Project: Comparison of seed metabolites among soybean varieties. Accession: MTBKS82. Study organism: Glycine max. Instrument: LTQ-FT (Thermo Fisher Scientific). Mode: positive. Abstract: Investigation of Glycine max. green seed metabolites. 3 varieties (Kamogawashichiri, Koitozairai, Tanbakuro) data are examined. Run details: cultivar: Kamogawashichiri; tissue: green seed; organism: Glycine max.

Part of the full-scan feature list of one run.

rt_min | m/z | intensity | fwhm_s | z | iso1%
33.35 | 980.911 | 7.0e3 | 40 | - | -
33.35 | 1155.469 | 4.2e3 | 11 | - | -
33.35 | 784.890 | 3.8e3 | 40 | 2 | 69
33.35 | 980.226 | 3.0e3 | 42 | - | -
33.35 | 980.254 | 2.7e3 | 43 | - | -
33.35 | 249.206 | 2.0e3 | 59 | - | -
33.39 | 981.228 | 4.1e3 | 43 | - | -
33.39 | 784.625 | 2.6e3 | 20 | - | -
33.39 | 773.594 | 2.6e3 | 40 | - | -
33.39 | 966.405 | 2.3e3 | 20 | - | -
33.39 | 773.977 | 2.1e3 | 31 | - | -
33.39 | 772.921 | 2.1e3 | 18 | - | -
33.39 | 980.785 | 2.0e3 | 33 | - | -
33.43 | 1307.587 | 5.3e3 | 14 | - | -
33.43 | 378.039 | 3.7e3 | 34 | - | -
33.43 | 774.352 | 3.7e3 | 25 | - | -
33.43 | 392.467 | 2.9e3 | 40 | - | -
33.43 | 1287.913 | 2.8e3 | 36 | 3 | 154
33.43 | 215.851 | 2.8e3 | 24 | - | -
33.43 | 490.330 | 2.0e3 | 33 | - | -
33.43 | 784.268 | 1.9e3 | 18 | - | -
33.43 | 785.268 | 1.9e3 | 40 | - | -
33.47 | 980.660 | 7.7e3 | 42 | - | -
33.47 | 784.330 | 5.5e3 | 14 | 1 | 56
33.47 | 1030.468 | 5.2e3 | 39 | - | -
33.47 | 980.624 | 4.6e3 | 35 | - | -
33.47 | 359.752 | 4.3e3 | 18 | - | -
33.47 | 785.129 | 4.2e3 | 43 | - | -
33.47 | 773.508 | 3.9e3 | 18 | - | -
33.47 | 269.813 | 3.9e3 | 16 | - | -
33.47 | 785.313 | 3.3e3 | 35 | - | -
33.47 | 966.754 | 2.6e3 | 16 | - | -
33.47 | 810.370 | 2.4e3 | 50 | - | -
33.47 | 714.504 | 2.2e3 | 29 | - | -
33.47 | 773.777 | 2.1e3 | 12 | - | -
33.47 | 785.713 | 1.6e3 | 11 | - | -
33.47 | 378.047 | 1.5e3 | 17 | - | -
33.51 | 980.411 | 6.5e3 | 17 | - | -
33.51 | 784.935 | 5.4e3 | 12 | - | -
33.51 | 980.976 | 5.3e3 | 41 | - | -
33.51 | 981.058 | 5.2e3 | 23 | - | -
33.51 | 773.125 | 2.5e3 | 27 | 3 | 135
33.51 | 1101.754 | 2.1e3 | 48 | - | -
33.51 | 772.906 | 2.0e3 | 30 | - | -
33.51 | 380.022 | 1.7e3 | 53 | - | -
33.51 | 380.043 | 1.5e3 | 19 | - | -
33.54 | 774.152 | 6.8e3 | 19 | - | -
33.54 | 376.019 | 2.2e3 | 25 | - | -
33.54 | 773.909 | 1.8e3 | 16 | - | -
33.54 | 392.278 | 1.5e3 | 32 | - | -
33.58 | 1240.327 | 3.8e3 | 37 | - | -
33.63 | 378.004 | 1.3e3 | 18 | - | -
33.67 | 659.364 | 6.5e3 | 11 | - | -
33.67 | 1041.482 | 4.5e3 | 21 | - | -
33.67 | 1189.366 | 3.6e3 | 21 | - | -
33.67 | 1041.449 | 3.3e3 | 21 | - | -
33.72 | 1039.905 | 7.8e3 | 21 | 2 | 162
33.72 | 1039.978 | 7.6e3 | 21 | 2 | 169
33.72 | 404.207 | 7.5e3 | 11 | - | -
33.72 | 266.232 | 7.3e3 | 18 | - | -
33.72 | 1039.943 | 7.2e3 | 16 | 2 | 159
33.72 | 249.206 | 6.1e3 | 11 | - | -
33.72 | 1039.374 | 5.6e3 | 21 | - | -
33.72 | 567.405 | 3.0e3 | 18 | - | -
33.72 | 1039.244 | 2.1e3 | 13 | 2 | 111
33.72 | 1039.276 | 2.0e3 | 13 | 1 | 95
33.76 | 519.757 | 7.5e3 | 21 | 2 | 70
33.76 | 743.437 | 6.2e3 | 23 | 1 | 60
33.76 | 1040.112 | 5.9e3 | 21 | 3 | 195
33.76 | 762.451 | 4.9e3 | 16 | - | -
33.76 | 1039.339 | 4.1e3 | 19 | 3 | 121
33.76 | 519.766 | 3.7e3 | 21 | 2 | 57
33.76 | 1039.306 | 3.1e3 | 19 | 3 | 171
33.76 | 519.732 | 3.1e3 | 16 | 2 | 69
33.76 | 1040.140 | 2.9e3 | 21 | 2 | 167
33.76 | 1040.172 | 2.7e3 | 13 | 2 | 117
33.76 | 893.438 | 2.5e3 | 16 | - | -
33.76 | 1039.210 | 1.7e3 | 13 | 2 | 162
33.76 | 677.330 | 1.5e3 | 13 | - | -
33.76 | 249.201 | 1.5e3 | 13 | - | -
33.80 | 266.233 | 7.0e3 | 18 | - | -
33.80 | 761.448 | 6.1e3 | 21 | - | -
33.80 | 1056.574 | 4.4e3 | 30 | 1 | 57
33.80 | 1046.556 | 3.9e3 | 13 | - | -
33.80 | 520.007 | 2.7e3 | 13 | - | -
33.80 | 1040.947 | 2.5e3 | 18 | - | -
33.80 | 519.789 | 2.5e3 | 11 | - | -
33.80 | 1040.908 | 2.4e3 | 16 | - | -
33.80 | 519.740 | 1.8e3 | 16 | - | -
33.85 | 1188.964 | 7.6e3 | 10 | - | -
33.85 | 1188.767 | 5.7e3 | 15 | - | -
33.85 | 1200.368 | 5.2e3 | 21 | - | -
33.85 | 249.206 | 5.1e3 | 10 | - | -
33.85 | 992.662 | 3.7e3 | 30 | - | -
33.85 | 519.778 | 2.9e3 | 16 | - | -
33.85 | 1200.967 | 2.8e3 | 21 | - | -
33.85 | 1240.829 | 2.4e3 | 16 | - | -
33.85 | 966.403 | 1.8e3 | 17 | - | -
33.85 | 773.725 | 1.7e3 | 34 | - | -
33.89 | 1240.578 | 3.9e3 | 18 | - | -
33.89 | 235.173 | 2.7e3 | 33 | - | -
33.89 | 380.038 | 1.4e3 | 46 | - | -
33.89 | 1039.818 | 1.4e3 | 13 | - | -
33.93 | 1226.320 | 5.5e3 | 10 | - | -
33.93 | 992.462 | 5.5e3 | 14 | - | -
33.93 | 992.259 | 4.8e3 | 26 | - | -
33.93 | 981.111 | 2.2e3 | 40 | - | -
33.97 | 785.178 | 5.6e3 | 46 | - | -
33.97 | 980.410 | 4.9e3 | 46 | 2 | 99
33.97 | 981.660 | 3.7e3 | 33 | - | -
33.97 | 966.722 | 3.0e3 | 48 | - | -
33.97 | 966.155 | 2.9e3 | 48 | - | -
33.97 | 714.573 | 2.4e3 | 46 | - | -
33.97 | 980.224 | 2.4e3 | 16 | - | -
33.97 | 785.335 | 2.4e3 | 16 | - | -
33.97 | 611.288 | 2.0e3 | 23 | - | -
33.97 | 376.018 | 1.9e3 | 22 | - | -
34.01 | 966.371 | 3.8e3 | 49 | - | -
34.01 | 981.008 | 3.7e3 | 46 | - | -
34.01 | 392.371 | 3.5e3 | 38 | - | -
34.01 | 773.322 | 3.1e3 | 43 | - | -
34.01 | 773.192 | 3.0e3 | 41 | 3 | 95
34.01 | 784.325 | 2.4e3 | 33 | - | -
34.01 | 784.288 | 2.1e3 | 26 | - | -
34.01 | 392.377 | 1.8e3 | 25 | - | -
34.01 | 773.233 | 1.4e3 | 25 | - | -
34.05 | 784.977 | 8.2e3 | 46 | - | -
34.05 | 784.711 | 8.0e3 | 48 | - | -
34.05 | 980.474 | 6.5e3 | 42 | 2 | 76
34.05 | 609.255 | 4.8e3 | 44 | - | -
34.05 | 785.133 | 4.1e3 | 37 | - | -
34.05 | 980.756 | 4.0e3 | 48 | 2 | 88
34.05 | 215.852 | 3.7e3 | 18 | - | -
34.05 | 966.120 | 3.6e3 | 41 | - | -
34.05 | 773.775 | 3.2e3 | 30 | - | -
34.05 | 980.122 | 3.2e3 | 40 | - | -
34.05 | 785.019 | 3.1e3 | 40 | - | -
34.05 | 980.533 | 2.4e3 | 35 | 3 | 169
34.05 | 714.589 | 2.2e3 | 37 | - | -
34.05 | 266.227 | 1.5e3 | 25 | - | -
34.09 | 980.373 | 4.6e3 | 39 | 2 | 89
34.09 | 980.847 | 4.5e3 | 19 | - | -
34.09 | 1288.246 | 4.4e3 | 35 | - | -
34.09 | 609.295 | 4.1e3 | 50 | - | -
34.09 | 1306.918 | 3.9e3 | 23 | 1 | 72
34.09 | 1030.719 | 3.9e3 | 47 | 2 | 88
34.09 | 1287.909 | 3.8e3 | 32 | - | -
34.09 | 824.576 | 3.2e3 | 16 | - | -
34.09 | 773.709 | 2.9e3 | 37 | - | -
34.09 | 773.578 | 2.9e3 | 18 | - | -
34.09 | 773.466 | 2.9e3 | 16 | - | -
34.09 | 772.906 | 2.7e3 | 41 | 2 | 83
34.09 | 392.366 | 2.6e3 | 75 | - | -
34.09 | 304.635 | 2.0e3 | 39 | - | -
34.09 | 967.001 | 1.8e3 | 41 | - | -
34.09 | 1101.787 | 1.6e3 | 49 | - | -
34.09 | 392.171 | 1.5e3 | 11 | - | -
34.13 | 784.797 | 6.5e3 | 44 | - | -
34.13 | 784.596 | 5.9e3 | 44 | - | -
34.13 | 784.536 | 5.9e3 | 19 | - | -
34.13 | 773.373 | 4.8e3 | 26 | - | -
34.13 | 269.814 | 4.1e3 | 23 | - | -
34.13 | 1494.667 | 3.8e3 | 140 | - | -
34.13 | 773.571 | 3.4e3 | 14 | 3 | 76
34.13 | 1288.579 | 3.4e3 | 21 | - | -
34.13 | 784.396 | 2.8e3 | 39 | 3 | 160
34.13 | 966.752 | 2.7e3 | 43 | - | -
34.13 | 980.160 | 2.6e3 | 50 | - | -
34.13 | 304.641 | 2.5e3 | 68 | - | -
34.13 | 392.166 | 2.4e3 | 14 | - | -
34.13 | 392.472 | 2.3e3 | 36 | - | -
34.13 | 784.638 | 2.1e3 | 30 | - | -
34.13 | 810.325 | 1.8e3 | 13 | - | -
34.16 | 625.276 | 6.0e3 | 54 | - | -
34.16 | 539.616 | 5.1e3 | 32 | - | -
34.16 | 785.378 | 4.8e3 | 23 | - | -
34.16 | 359.752 | 4.4e3 | 27 | - | -
34.16 | 773.107 | 4.2e3 | 48 | - | -
34.16 | 981.161 | 3.9e3 | 46 | - | -
34.16 | 966.499 | 3.7e3 | 37 | - | -
34.16 | 980.255 | 2.6e3 | 42 | - | -
34.16 | 609.229 | 2.0e3 | 21 | - | -
34.16 | 715.483 | 1.8e3 | 11 | - | -
34.16 | 980.305 | 1.8e3 | 25 | - | -
34.16 | 784.265 | 1.7e3 | 14 | - | -
34.20 | 784.575 | 7.8e3 | 44 | 3 | 85
34.20 | 773.308 | 5.2e3 | 50 | - | -
34.20 | 1030.969 | 4.9e3 | 29 | - | -
34.20 | 469.354 | 3.6e3 | 37 | - | -
34.20 | 784.651 | 2.2e3 | 30 | - | -
34.20 | 609.242 | 1.0e3 | 14 | - | -
34.24 | 1140.659 | 4.7e3 | 39 | - | -
34.24 | 784.468 | 3.7e3 | 50 | - | -
34.24 | 981.227 | 3.7e3 | 34 | - | -
34.24 | 824.976 | 3.4e3 | 34 | - | -
34.24 | 810.370 | 3.2e3 | 40 | - | -
34.24 | 215.851 | 3.0e3 | 16 | - | -
34.24 | 778.540 | 3.0e3 | 28 | - | -
34.24 | 1119.691 | 2.1e3 | 32 | - | -
34.24 | 966.052 | 1.6e3 | 43 | - | -
